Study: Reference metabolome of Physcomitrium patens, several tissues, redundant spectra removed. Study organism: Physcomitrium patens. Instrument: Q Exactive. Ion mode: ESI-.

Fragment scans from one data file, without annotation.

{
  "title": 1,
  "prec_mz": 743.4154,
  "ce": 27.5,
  "peak_list": [[61.987, 100], [255.233, 85], [78.957, 47], [59.012, 32], [279.233, 25], [397.084, 23], [655.132, 22], [209.117, 22], [178.884, 19], [164.000, 19], [112.086, 17], [64.020, 16]]
}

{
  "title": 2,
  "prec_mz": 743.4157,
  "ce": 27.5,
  "peak_list": [[61.987, 100], [255.233, 94], [152.995, 42], [78.958, 41], [59.012, 26], [367.281, 24], [436.187, 23], [439.724, 23], [528.554, 21], [155.993, 19], [257.933, 19], [133.025, 18], [61.990, 13]]
}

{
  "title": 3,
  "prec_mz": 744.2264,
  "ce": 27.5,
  "peak_list": [[163.039, 100], [128.034, 86], [119.049, 82], [332.125, 46], [203.082, 29], [314.115, 14], [116.049, 11], [167.045, 11], [127.050, 7], [74.023, 5], [141.066, 4], [185.056, 4], [159.092, 4], [109.029, 3], [142.065, 2], [72.008, 2], [82.029, 2]]
}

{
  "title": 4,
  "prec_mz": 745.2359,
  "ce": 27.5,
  "peak_list": [[415.198, 100], [285.041, 38], [373.187, 31], [59.012, 21], [71.012, 11], [355.177, 10], [211.133, 9], [133.028, 9], [101.023, 8], [151.002, 7], [89.023, 4], [416.202, 4], [113.023, 3], [135.044, 3], [193.123, 3], [85.028, 3], [73.028, 2], [128.034, 2], [287.057, 2], [87.007, 2], [199.039, 2]]
}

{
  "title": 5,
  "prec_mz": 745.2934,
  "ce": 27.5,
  "peak_list": [[59.012, 100], [101.023, 52], [73.028, 46], [71.012, 35], [113.023, 28], [89.023, 22], [161.045, 18], [83.012, 14], [85.028, 11], [179.056, 10], [143.034, 10], [119.034, 10], [96.959, 7], [149.045, 7], [128.034, 6], [131.034, 5], [609.067, 5], [125.023, 4], [95.012, 3], [338.269, 3], [221.067, 3], [264.864, 3], [161.033, 3], [69.033, 3], [56.044, 2], [62.895, 2]]
}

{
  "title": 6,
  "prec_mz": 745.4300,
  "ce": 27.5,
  "peak_list": [[255.233, 100], [61.987, 97], [78.957, 36], [59.012, 32], [309.207, 30], [291.197, 28], [256.236, 26], [281.249, 20], [152.995, 19], [310.211, 15], [279.234, 13], [292.200, 10], [171.101, 9], [140.011, 9], [209.118, 8], [272.324, 7], [315.062, 7], [82.953, 7], [71.012, 7], [504.917, 7], [96.968, 6], [89.038, 5]]
}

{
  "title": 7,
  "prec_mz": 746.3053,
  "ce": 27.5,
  "peak_list": [[283.109, 100], [746.304, 42], [327.099, 37], [128.034, 27], [241.098, 26], [229.098, 18], [728.294, 16], [301.120, 16], [150.055, 15], [255.114, 15], [257.129, 13], [599.251, 13], [102.055, 9], [132.044, 9], [186.091, 9], [456.141, 8], [146.045, 7], [240.103, 7], [617.260, 7], [240.089, 7], [108.081, 7], [213.066, 6], [226.074, 6], [227.082, 6], [265.098, 5], [581.242, 5], [122.060, 5], [165.042, 5]]
}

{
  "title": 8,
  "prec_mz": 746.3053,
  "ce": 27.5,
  "peak_list": [[746.306, 100], [128.034, 86], [295.109, 74], [285.124, 63], [442.162, 59], [269.130, 35], [255.114, 34], [728.295, 29], [146.045, 29], [270.101, 21], [241.098, 20], [267.114, 18], [253.099, 17], [443.171, 15], [303.135, 15], [340.167, 15], [102.055, 14], [313.120, 12], [122.060, 11], [239.082, 11], [581.245, 10], [240.089, 10], [227.082, 10], [150.055, 10], [226.124, 9], [227.119, 9], [617.260, 9], [96.959, 8]]
}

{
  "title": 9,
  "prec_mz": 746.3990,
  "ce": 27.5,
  "peak_list": [[460.173, 100], [295.109, 58], [128.034, 44], [442.162, 32], [269.130, 30], [146.045, 19], [102.055, 14], [253.098, 13], [267.114, 12], [226.124, 11], [313.119, 10], [398.173, 5], [254.106, 5], [241.098, 4], [280.086, 4], [252.107, 4], [461.175, 3], [277.099, 3], [227.119, 2], [331.131, 2]]
}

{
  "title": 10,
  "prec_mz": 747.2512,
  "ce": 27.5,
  "peak_list": [[415.198, 100], [135.044, 62], [151.003, 58], [287.056, 40], [373.187, 31], [59.012, 23], [107.012, 11], [355.176, 9], [211.134, 8], [71.012, 7], [101.023, 7], [416.199, 6], [65.002, 5], [83.012, 5], [125.024, 4], [85.028, 4], [113.023, 4], [73.028, 3], [285.041, 3], [193.124, 3], [417.206, 3], [89.023, 3]]
}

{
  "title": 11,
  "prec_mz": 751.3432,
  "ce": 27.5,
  "peak_list": [[96.959, 100]]
}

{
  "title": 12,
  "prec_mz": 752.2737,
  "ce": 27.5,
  "peak_list": [[752.273, 100], [89.023, 98], [100.039, 36], [274.093, 27], [477.173, 16], [142.050, 11], [112.039, 10], [154.050, 10], [58.028, 9], [184.061, 9], [71.012, 9], [256.083, 8], [680.247, 7], [138.055, 7], [83.012, 6], [202.071, 6], [59.012, 5], [101.023, 5], [459.161, 4], [662.241, 4], [166.050, 4], [125.023, 3], [232.082, 3], [94.028, 3], [87.007, 2], [96.044, 2], [96.958, 2], [98.023, 2]]
}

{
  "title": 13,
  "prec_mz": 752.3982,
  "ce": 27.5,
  "peak_list": [[59.012, 100], [299.140, 57], [213.066, 35], [116.049, 34], [170.081, 27], [113.011, 22], [349.186, 19], [255.150, 11], [72.008, 11], [344.198, 9], [115.075, 8], [142.086, 7], [114.018, 7], [71.012, 7], [307.176, 7], [169.077, 6], [198.079, 6], [203.082, 5], [358.216, 5], [161.045, 5], [101.023, 4], [571.837, 3], [74.023, 3], [554.249, 3], [73.028, 3], [96.958, 2], [182.860, 2]]
}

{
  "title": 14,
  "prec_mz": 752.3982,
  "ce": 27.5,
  "peak_list": [[59.012, 100], [299.140, 57], [213.066, 35], [116.049, 34], [170.081, 27], [113.011, 22], [349.186, 19], [255.150, 11], [72.008, 11], [344.198, 9], [115.075, 8], [142.086, 7], [114.018, 7], [71.012, 7], [307.176, 7], [169.077, 6], [198.079, 6], [203.082, 5], [358.216, 5], [161.045, 5], [101.023, 4], [571.837, 3], [74.023, 3], [554.249, 3], [73.028, 3], [96.958, 2], [182.860, 2]]
}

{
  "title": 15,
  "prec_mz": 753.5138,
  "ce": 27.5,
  "peak_list": [[75.007, 100], [677.499, 7], [693.489, 4], [72.992, 2]]
}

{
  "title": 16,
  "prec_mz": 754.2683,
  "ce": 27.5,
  "peak_list": [[574.204, 100], [128.034, 85], [514.183, 66], [754.269, 62], [188.071, 47], [102.055, 37], [323.140, 35], [122.060, 33], [556.194, 29], [295.111, 28], [544.193, 28], [367.130, 24], [484.172, 23], [269.129, 23], [160.076, 22], [283.109, 20], [241.097, 19], [146.045, 19], [71.012, 17], [385.140, 16], [502.183, 16], [311.143, 16], [253.097, 15], [267.115, 14], [355.132, 13], [150.055, 13], [427.151, 11], [694.247, 10]]
}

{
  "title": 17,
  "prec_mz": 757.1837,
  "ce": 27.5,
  "peak_list": [[137.023, 100], [93.033, 52], [123.044, 19], [122.036, 4], [137.060, 3], [59.012, 3]]
}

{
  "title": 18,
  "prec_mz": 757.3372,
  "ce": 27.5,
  "peak_list": [[721.361, 100], [113.034, 12], [129.102, 12], [242.188, 10], [260.108, 9], [202.051, 8], [242.097, 7], [87.055, 6], [486.273, 5], [119.049, 5], [226.119, 5], [722.367, 4], [234.078, 4], [373.229, 4], [218.096, 4], [710.713, 4], [212.104, 4], [129.066, 4], [96.959, 3], [99.054, 3], [221.823, 3], [119.985, 3], [98.023, 3], [129.094, 3], [59.012, 3], [69.097, 2]]
}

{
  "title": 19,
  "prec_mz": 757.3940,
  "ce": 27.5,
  "peak_list": [[279.233, 100], [757.403, 95], [61.987, 66], [59.012, 52], [78.957, 49], [253.093, 43], [658.825, 34], [719.544, 34], [109.065, 33], [239.760, 28], [197.117, 26], [172.873, 23]]
}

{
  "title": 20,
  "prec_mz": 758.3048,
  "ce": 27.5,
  "peak_list": [[714.315, 100], [128.034, 40], [152.071, 34], [122.060, 25], [585.273, 24], [102.055, 18], [253.134, 16], [239.119, 16], [297.125, 16], [279.114, 11], [120.081, 10], [146.045, 9], [134.060, 8], [462.203, 8], [269.131, 6], [96.959, 6], [251.118, 5], [592.255, 5], [238.112, 5], [225.103, 5], [418.216, 5], [132.044, 5], [84.044, 4], [94.065, 4], [265.134, 4], [279.147, 4], [287.139, 4], [237.104, 4]]
}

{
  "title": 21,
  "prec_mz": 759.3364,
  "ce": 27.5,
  "peak_list": [[759.338, 100], [74.023, 41], [515.217, 26], [120.081, 23], [637.273, 21], [122.060, 19], [104.034, 18], [253.134, 15], [125.023, 12], [253.170, 10], [96.959, 10], [100.002, 9], [177.102, 8], [322.191, 8], [384.153, 7], [84.044, 7], [596.413, 7], [372.162, 6], [227.119, 6], [342.147, 6], [116.034, 5], [59.013, 4]]
}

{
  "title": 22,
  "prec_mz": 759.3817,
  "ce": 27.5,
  "peak_list": [[397.135, 100], [301.217, 93], [415.146, 57], [59.012, 53], [89.023, 48], [101.023, 39], [71.012, 29], [61.987, 23], [119.034, 23], [734.214, 18], [123.106, 16]]
}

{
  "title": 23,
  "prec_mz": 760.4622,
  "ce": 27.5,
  "peak_list": [[128.034, 100], [388.173, 65], [130.086, 32], [241.119, 21], [259.130, 13], [197.129, 10], [370.162, 10], [223.109, 4], [163.039, 3], [352.151, 3], [82.028, 2], [239.068, 2]]
}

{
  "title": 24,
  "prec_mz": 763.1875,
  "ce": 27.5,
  "peak_list": [[96.959, 100], [96.968, 72], [78.958, 43], [259.023, 12], [665.215, 5], [763.192, 5], [421.075, 2], [79.956, 2]]
}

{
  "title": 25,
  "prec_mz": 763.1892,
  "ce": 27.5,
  "peak_list": [[96.959, 100], [96.968, 48], [78.958, 29], [259.022, 9], [763.193, 4], [665.214, 4], [421.075, 2]]
}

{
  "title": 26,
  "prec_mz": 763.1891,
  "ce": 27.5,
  "peak_list": [[96.959, 100], [96.968, 54], [78.958, 37], [259.022, 11], [421.076, 5], [763.193, 4], [665.215, 3]]
}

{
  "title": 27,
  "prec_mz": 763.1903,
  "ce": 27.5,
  "peak_list": [[96.959, 100], [96.968, 95], [78.958, 62], [259.023, 12], [665.214, 8], [763.190, 6], [421.075, 6], [79.956, 2], [89.023, 2]]
}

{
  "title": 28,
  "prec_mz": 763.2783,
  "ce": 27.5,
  "peak_list": [[179.034, 100], [135.044, 67], [128.034, 60], [130.086, 40], [259.130, 35], [503.142, 24], [96.959, 13], [241.119, 12], [197.128, 6], [223.109, 4], [179.118, 2]]
}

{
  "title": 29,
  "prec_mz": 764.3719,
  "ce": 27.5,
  "peak_list": [[61.987, 100], [59.012, 3], [304.237, 2], [399.141, 2]]
}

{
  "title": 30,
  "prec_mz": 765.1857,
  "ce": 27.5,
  "peak_list": [[122.036, 100], [349.091, 61], [267.087, 28], [307.080, 17], [123.044, 16], [128.034, 6], [149.060, 6], [145.050, 5], [71.012, 5], [393.081, 4], [85.028, 4], [121.029, 3], [135.044, 3], [113.023, 2]]
}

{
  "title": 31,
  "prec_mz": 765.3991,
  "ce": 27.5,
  "peak_list": [[277.218, 100], [78.957, 49], [59.012, 47], [147.117, 38], [213.748, 38], [191.107, 36], [209.118, 36], [609.463, 33], [685.867, 33], [121.952, 32], [751.438, 31], [121.019, 28], [55.912, 24]]
}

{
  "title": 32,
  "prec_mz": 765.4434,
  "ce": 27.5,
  "peak_list": [[277.217, 100], [209.118, 17], [59.012, 16], [191.107, 15], [147.117, 12], [253.093, 11], [135.117, 5], [71.012, 4], [235.082, 4], [78.958, 4], [61.987, 4], [89.023, 3]]
}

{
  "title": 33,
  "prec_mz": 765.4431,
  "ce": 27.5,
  "peak_list": [[277.217, 100], [209.118, 39], [191.107, 28], [59.012, 26], [147.117, 25], [253.095, 15], [61.987, 10], [135.117, 9], [89.023, 8], [78.958, 7], [165.811, 5], [277.246, 5], [277.929, 5], [275.808, 5], [73.105, 4], [80.964, 4]]
}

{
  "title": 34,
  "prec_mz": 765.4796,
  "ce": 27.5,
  "peak_list": [[277.181, 100], [59.012, 22], [233.191, 7], [205.160, 6], [341.040, 2], [691.766, 2], [314.229, 2], [348.405, 2]]
}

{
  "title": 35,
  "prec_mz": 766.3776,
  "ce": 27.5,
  "peak_list": [[363.166, 100], [321.156, 40], [59.012, 21], [159.102, 19], [303.145, 11], [71.012, 10], [101.023, 9], [141.091, 8], [89.023, 6], [73.028, 6], [344.198, 5], [113.023, 5], [85.028, 3], [364.169, 3]]
}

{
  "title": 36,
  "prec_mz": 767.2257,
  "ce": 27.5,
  "peak_list": [[119.049, 100], [163.039, 50], [767.226, 17], [649.199, 16], [89.023, 6], [221.066, 5], [59.012, 5], [101.023, 5], [71.012, 5], [179.055, 4], [135.029, 3], [113.023, 2]]
}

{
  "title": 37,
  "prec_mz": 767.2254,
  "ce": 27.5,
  "peak_list": [[119.049, 100], [163.039, 53], [649.200, 26], [767.225, 14], [89.023, 5], [59.012, 5], [71.012, 5], [101.023, 4], [122.036, 3], [221.066, 3], [135.028, 3], [621.187, 2], [73.028, 2], [113.023, 2]]
}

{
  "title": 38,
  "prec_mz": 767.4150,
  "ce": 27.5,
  "peak_list": [[61.987, 100], [78.958, 63], [767.423, 40], [135.108, 29], [152.994, 29], [59.012, 25], [239.022, 25]]
}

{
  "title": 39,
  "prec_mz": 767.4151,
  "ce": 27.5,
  "peak_list": [[61.987, 100], [767.426, 79], [78.958, 64], [59.012, 62], [255.233, 39], [303.232, 35], [279.234, 33], [152.995, 32], [228.188, 31], [449.512, 30], [133.894, 27], [176.022, 24], [309.299, 24], [106.914, 23], [80.964, 22]]
}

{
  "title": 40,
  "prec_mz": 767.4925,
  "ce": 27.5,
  "peak_list": [[88.987, 100], [89.023, 51], [60.992, 12], [88.003, 5], [87.007, 5], [677.495, 4]]
}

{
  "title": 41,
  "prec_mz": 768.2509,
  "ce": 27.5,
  "peak_list": [[128.034, 100], [378.098, 33], [171.077, 20], [153.066, 13], [344.110, 11], [724.261, 9], [249.054, 8], [231.044, 8], [120.011, 7], [82.028, 7], [360.088, 7], [84.044, 7], [127.087, 7], [86.023, 4], [59.012, 4], [282.109, 4], [127.050, 3], [109.076, 3], [595.218, 3], [264.101, 2], [466.173, 2], [195.077, 2]]
}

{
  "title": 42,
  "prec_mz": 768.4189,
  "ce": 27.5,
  "peak_list": [[61.987, 100], [277.217, 4], [278.222, 3]]
}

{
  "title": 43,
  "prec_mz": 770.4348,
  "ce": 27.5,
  "peak_list": [[61.987, 100], [59.012, 4], [279.233, 3], [280.237, 3], [183.101, 2]]
}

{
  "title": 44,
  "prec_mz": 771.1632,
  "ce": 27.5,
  "peak_list": [[137.023, 100], [93.033, 51], [137.059, 4], [151.039, 3], [179.034, 2]]
}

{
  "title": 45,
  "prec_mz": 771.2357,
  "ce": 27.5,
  "peak_list": [[137.060, 100], [119.049, 3], [341.124, 3], [106.041, 2]]
}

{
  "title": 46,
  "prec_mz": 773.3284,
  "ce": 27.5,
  "peak_list": [[96.959, 100], [78.957, 2], [96.921, 2], [96.983, 2]]
}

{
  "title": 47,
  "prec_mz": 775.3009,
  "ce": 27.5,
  "peak_list": [[128.034, 100], [775.301, 22], [130.086, 13], [241.120, 7], [646.260, 5], [197.129, 4], [517.215, 4], [757.291, 4], [239.067, 4], [127.050, 3], [84.044, 3], [388.172, 3], [82.028, 2]]
}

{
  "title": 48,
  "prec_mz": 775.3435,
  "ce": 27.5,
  "peak_list": [[96.959, 100], [78.958, 3], [96.921, 3], [79.956, 2], [94.924, 2], [297.145, 2]]
}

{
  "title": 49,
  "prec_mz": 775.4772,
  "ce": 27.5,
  "peak_list": [[255.233, 100], [775.477, 65], [152.995, 19], [78.958, 19], [309.207, 10], [291.197, 9], [209.117, 8], [445.198, 5], [171.006, 3], [256.237, 3], [247.207, 2], [519.235, 2]]
}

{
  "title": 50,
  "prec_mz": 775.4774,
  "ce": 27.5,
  "peak_list": [[255.233, 100], [775.477, 65], [78.958, 20], [152.995, 19], [309.208, 8], [291.196, 8], [445.199, 5], [519.237, 5], [171.006, 4], [96.968, 3], [197.117, 3], [256.237, 3]]
}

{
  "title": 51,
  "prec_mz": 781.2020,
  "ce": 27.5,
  "peak_list": [[96.968, 100], [78.958, 34], [439.086, 25]]
}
